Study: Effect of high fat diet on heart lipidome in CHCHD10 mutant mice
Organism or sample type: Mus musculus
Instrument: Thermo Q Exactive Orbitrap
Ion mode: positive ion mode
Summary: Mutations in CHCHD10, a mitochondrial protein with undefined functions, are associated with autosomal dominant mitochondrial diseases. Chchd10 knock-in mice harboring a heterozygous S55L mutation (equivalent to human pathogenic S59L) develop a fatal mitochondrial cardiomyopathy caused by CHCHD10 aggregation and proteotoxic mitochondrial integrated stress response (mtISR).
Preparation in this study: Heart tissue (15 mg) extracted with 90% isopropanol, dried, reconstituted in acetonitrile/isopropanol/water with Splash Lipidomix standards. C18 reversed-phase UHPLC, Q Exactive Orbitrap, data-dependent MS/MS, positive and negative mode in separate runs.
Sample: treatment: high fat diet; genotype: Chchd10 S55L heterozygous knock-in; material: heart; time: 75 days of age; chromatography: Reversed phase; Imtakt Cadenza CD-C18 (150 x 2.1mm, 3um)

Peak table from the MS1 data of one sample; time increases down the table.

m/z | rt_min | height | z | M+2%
342.2996 | 5.97 | 4.7e5 | 1 | -
621.3325 | 5.97 | 4.2e5 | 1 | -
335.1976 | 5.97 | 4.0e5 | 1 | -
724.5302 | 5.97 | 3.5e5 | 2 | -
771.2153 | 5.97 | 3.5e5 | 3 | -
1001.7126 | 5.97 | 3.4e5 | 2 | -
596.3548 | 5.99 | 1.4e6 | 1 | -
578.4360 | 5.99 | 1.3e6 | 2 | -
256.2993 | 5.99 | 6.8e5 | 1 | -
651.4828 | 5.99 | 5.0e5 | 2 | -
722.5185 | 5.99 | 4.7e5 | 3 | -
624.4675 | 5.99 | 3.6e5 | - | -
1138.8397 | 5.99 | 3.5e5 | 1 | -
610.3703 | 6.01 | 3.9e6 | 1 | 8
572.3703 | 6.01 | 3.1e6 | 1 | 7
673.8197 | 6.01 | 5.5e5 | 3 | -
756.5403 | 6.01 | 4.5e5 | 3 | -
632.3523 | 6.01 | 3.7e5 | 1 | -
692.4125 | 6.01 | 3.3e5 | 1 | -
732.5461 | 6.01 | 3.2e5 | - | -
368.3517 | 6.03 | 3.1e6 | 1 | -
708.1768 | 6.03 | 7.0e5 | 3 | -
360.3618 | 6.03 | 6.2e5 | 1 | -
702.5136 | 6.03 | 3.3e5 | 2 | -
741.8647 | 6.05 | 5.9e5 | 3 | -
659.1443 | 6.05 | 4.4e5 | 3 | -
580.4407 | 6.05 | 3.6e5 | - | -
438.3571 | 6.05 | 3.4e5 | 1 | -
693.1667 | 6.07 | 6.9e5 | 3 | -
629.4698 | 6.07 | 5.2e5 | 2 | -
790.5599 | 6.07 | 4.1e5 | 3 | -
1104.2815 | 6.07 | 3.4e5 | - | -
551.3805 | 6.09 | 1.6e6 | - | -
582.3763 | 6.09 | 1.5e6 | 1 | -
568.3596 | 6.09 | 5.5e5 | 1 | -
612.3239 | 6.09 | 4.4e5 | - | -
688.5197 | 6.09 | 4.0e5 | 1 | -
629.3138 | 6.09 | 3.6e5 | - | -
560.3103 | 6.11 | 3.2e6 | 1 | 7
607.4565 | 6.11 | 8.7e5 | 2 | -
753.4471 | 6.11 | 8.2e5 | - | -
680.5032 | 6.11 | 7.3e5 | - | -
462.2971 | 6.11 | 4.7e5 | - | -
1008.7204 | 6.11 | 4.3e5 | - | -
824.5843 | 6.11 | 3.9e5 | 3 | -
1030.7328 | 6.11 | 3.1e5 | 2 | -
636.3853 | 6.13 | 1.1e6 | 1 | -
727.1895 | 6.13 | 7.9e5 | 3 | -
775.8872 | 6.13 | 6.0e5 | 3 | -
644.4685 | 6.13 | 5.5e5 | 3 | -
554.3076 | 6.13 | 5.5e5 | - | -
399.3576 | 6.13 | 5.4e5 | - | -
313.2730 | 6.13 | 3.2e5 | - | -
580.3599 | 6.15 | 4.2e6 | 1 | -
1017.6856 | 6.15 | 3.9e6 | 1 | 23
478.3271 | 6.15 | 1.8e6 | 1 | -
1039.6669 | 6.15 | 1.8e6 | 1 | -
766.4867 | 6.15 | 9.4e5 | - | -
651.4439 | 6.15 | 7.2e5 | - | -
761.2117 | 6.15 | 6.1e5 | 3 | -
524.3346 | 6.15 | 4.7e5 | - | -
644.4935 | 6.15 | 4.4e5 | - | -
504.3434 | 6.15 | 4.4e5 | - | -
627.4077 | 6.15 | 3.8e5 | - | -
1029.6261 | 6.17 | 1.2e6 | - | -
515.3124 | 6.17 | 9.6e5 | - | -
678.4908 | 6.17 | 7.7e5 | 3 | -
638.2781 | 6.17 | 5.9e5 | - | -
548.3158 | 6.17 | 5.7e5 | 2 | -
1009.2220 | 6.17 | 5.3e5 | - | -
809.9102 | 6.17 | 5.0e5 | 3 | -
414.3569 | 6.17 | 4.3e5 | - | -
586.3080 | 6.19 | 1.2e6 | 1 | -
603.2982 | 6.19 | 1.1e6 | 1 | -
712.5139 | 6.19 | 7.7e5 | 3 | -
580.2918 | 6.19 | 7.6e5 | - | -
638.4004 | 6.19 | 4.1e5 | - | -
795.2344 | 6.19 | 4.0e5 | 3 | -
659.2487 | 6.19 | 3.9e5 | - | -
746.5357 | 6.21 | 6.5e5 | 3 | -
674.4379 | 6.21 | 5.3e5 | - | -
530.3231 | 6.23 | 1.4e6 | - | -
1110.7872 | 6.23 | 4.4e5 | 2 | -
526.4306 | 6.25 | 5.2e5 | - | -
616.3585 | 6.25 | 5.1e5 | - | -
829.5907 | 6.25 | 4.9e5 | 3 | -
663.8170 | 6.25 | 4.1e5 | 3 | -
1046.7115 | 6.27 | 2.7e6 | 1 | -
732.1954 | 6.27 | 9.2e5 | - | -
1023.7245 | 6.27 | 6.0e5 | - | -
697.8390 | 6.27 | 5.6e5 | 3 | -
606.3749 | 6.27 | 4.3e5 | - | -
550.3508 | 6.27 | 4.3e5 | - | -
626.4517 | 6.27 | 4.1e5 | - | -
1079.7710 | 6.29 | 4.0e6 | 1 | 14
488.3549 | 6.29 | 1.7e6 | - | -
509.3332 | 6.29 | 1.4e6 | 1 | -
1056.7828 | 6.29 | 1.2e6 | - | -
620.3910 | 6.29 | 1.1e6 | 1 | -
346.3326 | 6.29 | 9.0e5 | - | -
